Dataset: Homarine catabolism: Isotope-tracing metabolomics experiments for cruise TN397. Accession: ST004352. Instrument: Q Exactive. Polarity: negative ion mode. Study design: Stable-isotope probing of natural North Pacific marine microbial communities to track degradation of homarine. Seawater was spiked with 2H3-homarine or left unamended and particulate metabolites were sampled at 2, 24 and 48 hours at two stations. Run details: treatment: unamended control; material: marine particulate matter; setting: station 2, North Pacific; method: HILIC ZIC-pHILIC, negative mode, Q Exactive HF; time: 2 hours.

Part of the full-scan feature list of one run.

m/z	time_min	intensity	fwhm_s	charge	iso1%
220.084	23.99	4.2e4	12	-	-
230.068	23.99	4.1e4	17	-	-
123.019	24.00	3.0e5	29	-	-
165.077	24.00	8.5e4	23	-	-
115.003	24.00	5.2e4	7	-	-
196.072	24.00	5.1e4	25	-	-
103.003	24.00	4.1e4	4	-	-
117.020	24.02	8.7e4	13	-	-
217.073	24.02	5.9e4	16	-	-
142.061	24.02	5.6e4	33	-	-
61.043	24.02	5.0e4	31	-	-
143.035	24.02	4.7e4	13	-	-
98.043	24.02	4.1e4	18	-	-
90.019	24.03	4.3e4	7	-	-
76.003	24.05	3.4e5	26	-	-
147.056	24.05	4.9e4	22	-	-
214.080	24.05	4.6e4	18	-	-
61.002	24.08	2.6e5	5	-	-
100.022	24.08	4.9e4	7	-	-
130.014	24.08	4.8e4	11	-	-
118.004	24.10	4.0e4	10	-	-
93.020	24.11	6.3e4	41	-	-
92.966	24.11	4.5e4	9	-	-
68.024	24.13	5.8e4	8	-	-
169.061	24.13	5.1e4	22	-	-
174.940	24.13	4.3e4	8	-	-
61.017	24.14	3.8e5	18	-	-
213.074	24.14	7.1e4	6	-	-
92.049	24.16	1.4e5	102	-	-
149.054	24.16	7.2e4	67	-	-
106.016	24.16	5.7e4	30	-	-
198.078	24.17	5.4e4	16	-	-
114.055	24.17	4.4e4	40	-	-
119.024	24.19	3.8e5	36	-	-
102.988	24.19	1.3e5	82	-	-
96.027	24.19	6.7e4	38	-	-
232.084	24.19	4.3e4	17	-	-
214.081	24.20	8.0e4	10	-	-
127.039	24.20	5.8e4	10	-	-
117.020	24.20	5.4e4	12	-	-
123.008	24.20	3.8e4	8	-	-
110.024	24.22	3.2e5	71	-	-
61.009	24.22	1.6e5	24	-	-
165.041	24.22	9.6e4	34	-	-
114.030	24.22	4.7e4	25	-	-
84.021	24.22	4.6e4	16	-	-
185.046	24.22	4.0e4	5	-	-
93.033	24.23	4.0e5	23	-	-
94.029	24.23	3.2e5	44	-	-
117.045	24.23	4.3e4	16	-	-
80.013	24.25	5.9e4	8	-	-
204.089	24.25	4.1e4	9	-	-
174.030	24.25	4.1e4	6	-	-
226.863	24.26	4.0e4	20	-	-
80.916	24.28	1.5e5	67	-	-
138.913	24.28	6.8e4	24	-	-
115.003	24.28	5.7e4	18	-	-
110.037	24.28	4.9e4	19	-	-
103.014	24.28	4.8e4	31	-	-
147.056	24.28	4.3e4	8	-	-
94.029	24.30	3.4e5	42	-	-
98.035	24.30	2.6e5	70	-	-
61.027	24.30	8.4e4	25	-	-
195.052	24.30	6.5e4	26	-	-
75.019	24.30	5.9e4	17	-	-
108.039	24.30	5.6e4	65	-	-
207.052	24.30	5.6e4	12	-	-
143.070	24.30	4.6e4	23	-	-
118.040	24.31	2.8e5	94	-	-
89.013	24.31	1.5e5	44	-	-
109.023	24.31	5.3e4	29	-	-
172.051	24.31	5.0e4	8	-	-
97.028	24.31	4.8e4	8	-	-
199.062	24.31	4.3e4	6	-	-
214.080	24.33	6.8e4	18	-	-
96.976	24.33	5.0e4	20	-	-
119.024	24.34	4.2e5	15	-	-
221.068	24.34	5.6e4	43	-	-
125.071	24.36	5.6e4	70	-	-
159.040	24.36	4.7e4	17	-	-
119.060	24.37	4.3e4	10	-	-
120.019	24.39	2.6e5	38	-	-
142.061	24.39	7.3e4	15	-	-
112.051	24.39	7.2e4	69	-	-
135.944	24.39	6.1e4	6	-	-
207.953	24.39	5.2e4	16	-	-
124.003	24.39	4.8e4	22	-	-
125.054	24.39	4.1e4	7	-	-
126.019	24.40	1.5e5	49	-	-
83.993	24.40	1.1e5	58	-	-
124.039	24.40	9.3e4	51	-	-
135.067	24.40	6.6e4	65	-	-
117.003	24.40	4.9e4	61	-	-
172.976	24.40	4.7e4	20	-	-
118.004	24.40	4.7e4	9	-	-
223.083	24.40	4.1e4	19	-	-
147.019	24.40	3.8e4	5	-	-
61.017	24.43	4.1e5	11	-	-
154.061	24.43	1.8e5	79	-	-
112.022	24.43	4.7e4	18	-	-
61.009	24.45	1.1e5	5	-	-
153.041	24.45	5.6e4	18	-	-
206.068	24.45	5.6e4	17	-	-
151.070	24.45	4.3e4	10	-	-
84.044	24.45	4.0e4	12	-	-
90.009	24.46	2.9e5	85	-	-
150.030	24.46	2.9e5	46	-	-
116.024	24.46	1.9e5	69	-	-
85.040	24.46	1.8e5	66	-	-
217.073	24.46	7.0e4	41	-	-
93.045	24.46	6.7e4	46	-	-
84.021	24.46	5.2e4	7	-	-
117.055	24.46	4.4e4	9	-	-
123.019	24.48	4.1e5	55	-	-
85.003	24.48	4.1e5	67	-	-
94.004	24.48	2.3e5	66	-	-
101.035	24.48	2.2e5	83	-	-
151.050	24.48	1.7e5	72	-	-
163.051	24.48	6.5e4	70	-	-
117.030	24.48	5.8e4	43	-	-
192.077	24.48	5.4e4	31	-	-
99.988	24.48	4.7e4	9	-	-
142.050	24.48	4.4e4	6	-	-
144.019	24.48	3.7e4	12	-	-
127.014	24.50	1.3e5	71	-	-
176.057	24.50	5.8e4	83	-	-
138.038	24.50	4.2e4	13	-	-
199.062	24.50	4.0e4	12	-	-
91.021	24.51	2.8e5	122	-	-
147.056	24.51	5.5e4	8	-	-
166.025	24.51	5.1e4	46	-	-
143.070	24.51	5.0e4	9	-	-
160.062	24.53	6.4e4	18	-	-
186.078	24.53	4.9e4	24	-	-
114.038	24.53	4.6e4	15	-	-
82.016	24.53	4.4e4	18	-	-
220.084	24.53	3.9e4	7	-	-
61.004	24.54	7.0e4	6	-	-
97.028	24.54	6.5e4	12	-	-
218.068	24.54	4.9e4	43	-	-
150.066	24.56	3.3e5	93	-	-
88.003	24.56	2.4e5	81	-	-
128.034	24.56	1.6e5	79	-	-
89.013	24.56	1.6e5	37	-	-
115.050	24.56	1.1e5	73	-	-
124.014	24.56	9.8e4	18	-	-
201.078	24.56	8.3e4	23	-	-
169.061	24.56	6.1e4	21	-	-
196.072	24.56	5.5e4	12	-	-
221.068	24.56	5.2e4	15	-	-
98.043	24.56	4.9e4	20	-	-
197.068	24.56	4.2e4	7	-	-
190.073	24.57	7.2e4	45	-	-
172.051	24.57	6.1e4	22	-	-
87.027	24.57	6.0e4	20	-	-
158.046	24.57	4.1e4	6	-	-
200.057	24.57	4.1e4	13	-	-
61.001	24.59	3.6e5	6	-	-
118.004	24.59	4.0e4	11	-	-
91.021	24.60	3.0e5	27	-	-
61.009	24.60	1.2e5	9	-	-
75.019	24.60	6.0e4	6	-	-
195.052	24.60	5.9e4	30	-	-
163.025	24.60	3.9e4	6	-	-
116.034	24.62	1.8e5	60	-	-
61.036	24.63	1.0e5	9	-	-
61.037	24.63	5.9e4	8	-	-
108.044	24.65	6.4e4	49	-	-
77.013	24.65	6.0e4	26	-	-
208.072	24.65	4.3e4	5	-	-
174.041	24.65	4.2e4	6	-	-
115.029	24.65	4.1e4	39	-	-
97.003	24.66	1.9e5	67	-	-
174.067	24.66	8.4e4	50	-	-
219.088	24.66	5.5e4	31	-	-
126.066	24.66	5.1e4	9	-	-
124.003	24.66	4.4e4	6	-	-
108.039	24.68	5.2e4	23	-	-
152.034	24.68	4.2e4	13	-	-
117.045	24.70	5.3e4	13	-	-
69.016	24.71	1.3e5	58	-	-
189.041	24.71	6.3e4	48	-	-
61.043	24.71	5.6e4	25	-	-
117.020	24.73	9.5e4	12	-	-
111.988	24.73	6.1e4	43	-	-
117.030	24.73	5.5e4	9	-	-
206.057	24.73	5.0e4	12	-	-
172.007	24.73	4.6e4	8	-	-
131.045	24.73	4.4e4	7	-	-
157.061	24.74	4.6e4	13	-	-
129.030	24.76	2.7e5	63	-	-
67.029	24.76	2.3e5	83	-	-
79.029	24.76	1.1e5	72	-	-
128.009	24.76	6.5e4	16	-	-
207.088	24.76	6.1e4	17	-	-
132.029	24.76	4.9e4	18	-	-
101.982	24.76	3.9e4	14	-	-
140.046	24.77	4.4e5	81	-	-
138.030	24.77	3.8e5	71	-	-
139.050	24.77	3.8e5	72	-	-
100.003	24.77	3.6e5	65	-	-
84.008	24.77	3.5e5	71	-	-
115.014	24.77	1.7e5	64	-	-
168.077	24.77	6.5e4	54	-	-
153.041	24.79	5.7e4	16	-	-
145.040	24.79	5.4e4	6	-	-
227.058	24.79	4.7e4	7	-	-
112.039	24.82	2.3e5	53	-	-
120.971	24.82	4.6e4	19	-	-
228.070	24.83	6.8e4	46	-	-
84.021	24.83	4.9e4	22	-	-
109.003	24.85	9.9e4	51	-	-
207.052	24.85	5.6e4	28	-	-
221.068	24.85	5.3e4	7	-	-
196.072	24.85	5.2e4	19	-	-
109.023	24.87	4.8e4	7	-	-
99.988	24.87	4.6e4	15	-	-
223.083	24.87	4.4e4	12	-	-
138.038	24.88	4.2e4	13	-	-
93.000	24.90	8.7e4	88	-	-
131.991	24.90	7.1e4	39	-	-
97.011	24.90	4.2e4	6	-	-
81.045	24.94	4.0e5	4	-	-
84.027	24.94	2.1e5	63	-	-
112.014	24.94	9.7e4	63	-	-
190.062	24.94	6.7e4	6	-	-
110.037	24.94	4.6e4	12	-	-
61.017	24.96	4.3e5	4	-	-
102.019	24.96	2.3e5	62	-	-
117.018	24.96	1.3e5	16	-	-
